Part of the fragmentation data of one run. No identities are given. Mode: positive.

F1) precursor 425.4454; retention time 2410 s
MZ: 111.1421,123.1164,198.2295,209.2173,239.2581,255.2675,267.1859,268.1931,279.2291,293.1832,295.1608,311.3192,323.2716,337.2162,338.7005,339.9183,340.9997,353.3904,365.2397,367.2595,369.3675,377.3843,382.0811,389.1960,397.3405,407.3879,408.2980,409.3648
rel. int.: 4,5,5,8,7,5,6,5,6,6,7,5,7,12,6,9,12,5,24,11,9,5,5,8,7,100,48,11

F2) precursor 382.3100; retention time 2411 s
MZ: 87.1134,154.2005,181.8659,223.0653,266.7015,268.2901,270.3066,280.3122,284.3081,285.0374,308.2676,316.2856,320.1160,322.2167,323.1800,325.0738,326.1227,328.3608,340.3025,346.3365,347.2356,355.2435,364.3159,365.3397,366.1412
rel. int.: 4,4,4,4,7,9,11,4,96,8,3,5,6,17,19,7,4,5,11,6,7,6,100,77,5

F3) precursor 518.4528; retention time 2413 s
MZ: 251.1562,277.2036,360.3065,363.3009,406.3487,407.2184,501.3230
rel. int.: 5,3,7,11,100,5,4

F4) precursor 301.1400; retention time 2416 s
MZ: 147.1056,165.1890,190.1204,199.2517,217.2247,220.9333,231.2271,242.0410,243.0280,257.9590,260.2044,269.2481,282.7574,284.1899,287.3281
rel. int.: 12,27,12,26,33,21,24,23,14,16,13,10,91,100,5

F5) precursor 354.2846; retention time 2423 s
MZ: 103.0412,175.0706,294.2458,312.3304,336.3532,337.3061
rel. int.: 100,73,4,9,16,47

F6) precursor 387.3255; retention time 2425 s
MZ: 173.1109,201.0487,201.9818,219.0784,269.2312,303.0019,326.9666,328.0963,329.1880,331.2055,345.2686,352.3247,369.1892,370.2704
rel. int.: 13,90,5,6,4,4,8,4,4,9,7,19,26,100

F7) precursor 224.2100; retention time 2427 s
MZ: 110.0765,124.1069,127.1692,128.1717,138.1324,139.1721,152.1072,152.9847,164.1624,165.1808,167.1564,182.1674,206.1987,207.2339
rel. int.: 33,100,9,4,59,6,98,7,6,6,41,7,10,17

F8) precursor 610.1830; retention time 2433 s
MZ: 149.0446,167.0550,221.0840,239.0945,281.0505,285.0091,299.0612,344.9761,355.0695,400.9838,415.0356,418.9945
rel. int.: 16,6,26,15,14,29,21,4,100,9,10,8

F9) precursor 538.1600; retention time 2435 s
MZ: 149.0444,150.0437,151.0412,167.0550,169.0516,221.0845,223.0648,239.0949,281.0503,282.0506,283.0473,299.0608,300.0613,301.0581,304.9032,322.9143,343.0146,344.9752,345.9756,346.9734,359.0283,360.8381,361.0249,415.0341,416.0348,417.0334,419.8517,478.8647
rel. int.: 88,11,24,31,8,10,13,7,51,26,54,85,39,100,9,21,8,14,12,31,7,11,21,9,9,58,48,29

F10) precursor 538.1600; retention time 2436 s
MZ: 281.0082,282.1332,283.0106,505.1297,519.7990,521.0964
rel. int.: 7,4,11,35,4,100

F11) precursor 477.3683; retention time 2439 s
MZ: 197.0852,239.1366,271.2712,281.2873,299.2786,309.1911,329.2383,345.3330,357.0749,358.1511,365.2374,373.0625,375.3163,381.2361,391.6628,393.1372,403.3075,415.2226,416.2252,417.2603,418.1957,419.1981,420.2827,421.2939,442.2372,459.3716,460.2583,461.1725
rel. int.: 4,4,5,4,3,3,5,4,6,7,6,3,8,4,5,5,4,6,4,20,6,6,4,14,8,100,49,6

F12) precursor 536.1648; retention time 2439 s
MZ: 149.0446,167.0551,221.0841,223.0631,225.0424,239.0945,281.0506,299.0612,341.0172,344.9758,359.0279,415.0358
rel. int.: 47,17,10,10,4,6,56,100,7,20,15,43

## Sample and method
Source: Homo sapiens
Instrument: LTQ Orbitrap Velos
Sample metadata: extract: MPLEx chloroform/methanol, organic phase; time: 36 h; treatment: mock infection; method: lipidomics, positive mode, LTQ Orbitrap Velos, HSS T3 column; material: primary human airway epithelial cells
Title: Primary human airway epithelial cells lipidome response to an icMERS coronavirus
